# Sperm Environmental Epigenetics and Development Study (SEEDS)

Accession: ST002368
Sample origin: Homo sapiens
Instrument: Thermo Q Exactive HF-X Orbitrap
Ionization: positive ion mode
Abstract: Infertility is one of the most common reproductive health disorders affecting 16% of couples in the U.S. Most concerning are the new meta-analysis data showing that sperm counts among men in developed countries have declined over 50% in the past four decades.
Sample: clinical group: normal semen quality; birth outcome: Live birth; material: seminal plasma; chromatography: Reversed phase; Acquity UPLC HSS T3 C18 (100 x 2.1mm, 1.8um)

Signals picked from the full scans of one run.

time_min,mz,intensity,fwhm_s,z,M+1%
4.38,84.4642,5.1e6,6,-,-
4.38,578.2676,4.9e6,6,2,77
4.38,581.2729,3.8e6,8,-,-
4.38,337.8750,3.4e6,6,-,-
4.38,84.4651,3.1e6,6,-,-
4.38,386.2270,3.0e6,6,-,-
4.38,586.8172,2.6e6,6,-,-
4.38,524.7642,2.4e6,6,-,-
4.38,126.4454,2.1e6,6,-,-
4.38,337.8478,1.4e6,6,-,-
4.38,84.5478,1.4e6,6,-,-
4.38,126.4470,1.3e6,6,-,-
4.38,442.2770,1.2e6,6,-,-
4.38,385.5429,1.2e6,6,-,-
4.38,358.1715,1.0e6,8,-,-
4.40,350.1782,1.7e7,7,3,44
4.40,337.8771,3.2e6,6,-,-
4.40,532.7498,1.4e6,7,-,-
4.42,521.2493,2.5e7,6,-,-
4.42,520.9985,2.4e7,6,2,69
4.42,521.7504,6.7e6,4,-,-
4.42,694.6634,4.8e6,4,-,-
4.42,381.5434,1.9e6,8,3,49
4.45,247.1287,9.2e6,9,-,-
4.47,227.0790,1.9e7,4,-,-
4.47,495.0033,1.8e7,4,-,-
4.47,160.0757,7.2e6,6,-,-
4.47,117.0570,6.5e6,7,-,-
4.47,499.2407,4.3e6,4,-,-
4.47,91.0543,4.0e6,6,-,-
4.47,171.0633,2.6e6,8,-,-
4.49,149.0122,1.9e7,12,-,-
4.49,385.2556,7.8e6,12,1,19
4.52,668.3054,5.5e6,5,-,-
4.52,482.4953,2.5e6,6,-,-
4.52,482.2448,2.2e6,7,2,60
4.52,642.6576,1.6e6,6,3,95
4.54,146.1177,2.2e6,8,-,-
4.56,140.0683,3.0e6,7,-,-
4.56,120.9809,2.7e6,46,-,-
4.59,555.5466,2.2e7,4,-,-
4.59,157.0836,1.2e7,5,-,-
4.59,641.3175,1.5e6,5,-,-
4.61,243.5677,2.3e7,4,-,-
4.61,86.0964,2.2e7,6,-,-
4.61,204.0979,1.9e7,4,-,-
4.61,124.0394,1.6e7,6,-,-
4.61,434.2146,1.5e7,6,-,-
4.61,99.0553,6.0e6,4,-,-
4.61,229.1475,5.7e6,7,-,-
4.61,576.0850,5.5e6,4,-,-
4.61,457.3019,5.4e6,4,-,-
4.61,156.1020,2.0e6,6,-,-
4.61,129.0547,1.4e6,7,-,-
4.61,96.0444,1.1e6,8,-,-
4.63,229.1454,2.2e6,13,-,-
4.63,318.1676,1.6e6,7,-,-
4.67,134.9965,1.3e7,29,-,-
4.67,85.0284,4.0e6,6,-,-
4.67,137.0598,1.2e6,10,-,-
4.67,501.2660,1.1e6,7,-,-
4.70,86.0964,2.8e7,10,1,5
4.70,229.1482,7.8e6,12,-,-
4.70,479.2839,5.8e6,11,1,23
4.70,115.0754,2.8e6,6,-,-
4.70,273.1183,2.5e6,12,-,-
4.70,229.1428,2.3e6,7,-,-
4.70,165.0546,1.4e6,4,-,-
4.70,229.1408,1.4e6,12,-,-
4.72,127.0391,2.1e6,85,-,-
4.72,523.2481,1.3e6,10,-,-
4.75,474.2292,1.5e7,7,-,-
4.75,376.1712,1.2e7,6,-,-
4.75,221.6422,3.2e6,10,2,24
4.79,144.0808,8.8e6,7,-,-
4.79,552.7501,4.8e6,7,-,-
4.79,552.4993,4.0e6,7,2,62
4.79,147.1129,2.4e6,6,-,-
4.82,130.0652,2.2e6,8,-,-
4.82,622.9144,2.1e6,4,-,-
4.82,623.1150,1.7e6,6,-,-
4.84,572.2100,2.5e7,4,-,-
4.84,523.2686,7.1e6,4,-,-
4.84,584.3072,6.1e6,6,-,-
4.84,435.7234,5.5e6,4,-,-
4.84,269.2221,3.8e6,18,2,35
4.84,578.0515,3.0e6,4,-,-
4.86,584.5079,4.5e6,6,-,-
4.86,229.1187,2.3e6,7,-,-
4.86,423.2347,1.0e6,8,-,-
4.88,445.2167,9.4e6,4,-,-
4.88,365.1806,6.2e6,5,-,-
4.88,288.1803,3.0e6,10,-,-
4.88,268.7161,1.3e6,22,-,-
4.91,149.0122,2.4e7,14,-,-
4.93,786.3807,1.4e7,6,-,-
4.93,655.3178,1.1e7,6,-,-
4.93,85.0284,7.1e6,4,-,-
4.93,268.1517,5.8e6,7,-,-
4.93,114.0914,4.2e6,7,-,-
4.93,432.2090,2.3e6,9,-,-
4.93,273.1184,1.7e6,11,-,-
4.96,187.0965,1.4e7,6,1,8
4.96,517.2461,1.1e7,6,2,57
4.96,517.4968,1.1e7,6,-,-
4.96,230.1521,8.6e6,13,-,-
4.96,248.1766,5.1e6,7,-,-
4.96,248.1740,5.0e6,8,-,-
4.96,247.1672,4.6e6,8,-,-
4.96,144.1020,2.0e6,7,-,-
4.96,212.1283,1.2e6,14,-,-
4.98,136.0757,4.9e6,6,-,-
4.98,268.2143,3.6e6,25,-,-
4.98,182.0802,2.6e6,10,-,-
4.98,228.9372,2.4e6,9,-,-
4.98,229.3711,1.7e6,13,-,-
4.98,457.2454,1.1e6,9,-,-
4.98,165.0547,1.0e6,10,-,-
5.00,149.0122,2.7e7,6,-,-
5.00,829.0012,1.7e7,4,-,-
5.00,690.3334,1.7e7,6,-,-
5.00,86.0964,1.6e7,8,-,-
5.00,691.1687,8.2e6,6,-,-
5.00,157.0836,6.7e6,16,-,-
5.00,591.8582,6.1e6,6,-,-
5.00,479.2838,3.8e6,6,1,27
5.00,229.1771,1.7e6,10,-,-
5.00,70.0653,1.4e6,14,-,-
5.00,135.1016,1.1e6,7,-,-
5.00,92.0422,1.0e6,8,-,-
5.00,229.1818,1.0e6,10,-,-
5.03,395.8607,2.1e7,7,3,60
5.03,163.9766,2.0e7,77,-,-
5.03,211.1440,1.6e6,57,-,-
5.03,523.2489,1.2e6,10,-,-
5.05,584.3035,6.5e6,6,-,-
5.07,471.7485,2.2e7,6,2,53
5.07,471.9992,2.1e7,6,-,-
5.07,364.6878,1.9e7,6,-,-
5.07,584.5040,1.0e7,4,-,-
5.07,584.7047,7.4e6,6,-,-
5.07,487.2545,4.0e6,7,3,45
5.07,487.4215,4.0e6,6,-,-
5.07,584.9051,3.6e6,6,-,-
5.07,487.0873,2.7e6,7,2,67
5.07,730.3787,2.5e6,6,2,72
5.07,730.1279,1.7e6,6,2,122
5.12,149.0122,2.7e7,15,-,-
5.12,173.0288,1.6e7,89,-,-
5.12,132.9583,1.3e7,6,-,-
5.12,140.0683,3.7e6,10,-,-
5.15,675.1388,1.1e6,5,-,-
5.17,643.1295,2.8e7,8,-,-
5.17,491.7694,1.9e7,8,2,50
5.17,535.6080,1.9e7,6,3,144
5.17,803.1591,1.6e7,9,2,61
5.17,643.3299,1.4e7,8,-,-
5.17,802.9086,9.7e6,6,2,141
5.17,718.6827,7.4e6,5,-,-
5.17,718.5159,6.4e6,5,3,85
5.17,862.2188,5.4e6,5,-,-
5.17,862.4192,4.9e6,5,-,-
5.17,862.0180,4.7e6,5,-,-
5.17,616.1576,4.6e6,6,-,-
5.17,459.3794,4.3e6,6,-,-
5.17,719.0171,4.1e6,5,-,-
5.17,616.0142,3.8e6,6,-,-
5.17,616.3010,3.6e6,5,-,-
5.17,459.5224,3.5e6,6,-,-
5.17,718.3485,3.1e6,7,-,-
5.17,459.6659,2.8e6,5,-,-
5.17,459.2362,2.7e6,5,-,-
5.17,616.4442,2.2e6,5,-,-
5.17,861.8176,1.9e6,5,-,-
5.17,615.8709,1.5e6,6,-,-
5.20,261.1308,4.0e6,6,-,-
5.20,302.1959,1.5e6,12,-,-
5.20,130.1592,1.3e6,16,-,-
5.20,539.0132,1.0e6,6,-,-
5.22,380.5435,6.1e6,6,3,48
5.22,690.8318,4.4e6,6,-,-
5.22,828.9983,2.6e6,6,-,-
5.22,691.1652,1.3e6,6,-,-
5.22,570.3122,1.3e6,7,-,-
5.25,244.1179,2.0e7,4,-,-
5.25,132.9583,1.4e7,10,-,-
5.25,130.0500,4.0e6,7,-,-
5.25,690.6644,3.9e6,4,3,68
5.25,237.0792,3.7e6,391,-,-
5.25,828.7970,3.1e6,6,-,-
5.25,828.5964,3.1e6,4,-,-
5.25,556.8915,2.3e6,6,-,-
5.25,86.0600,1.3e6,12,-,-
5.25,557.2926,1.3e6,6,-,-
5.27,522.6595,2.8e7,4,-,-
5.32,136.0758,6.7e6,6,-,-
5.32,182.0813,5.9e6,6,-,-
5.32,123.0441,3.7e6,6,-,-
5.32,408.1765,2.0e6,6,-,-
5.32,91.0543,1.7e6,6,-,-
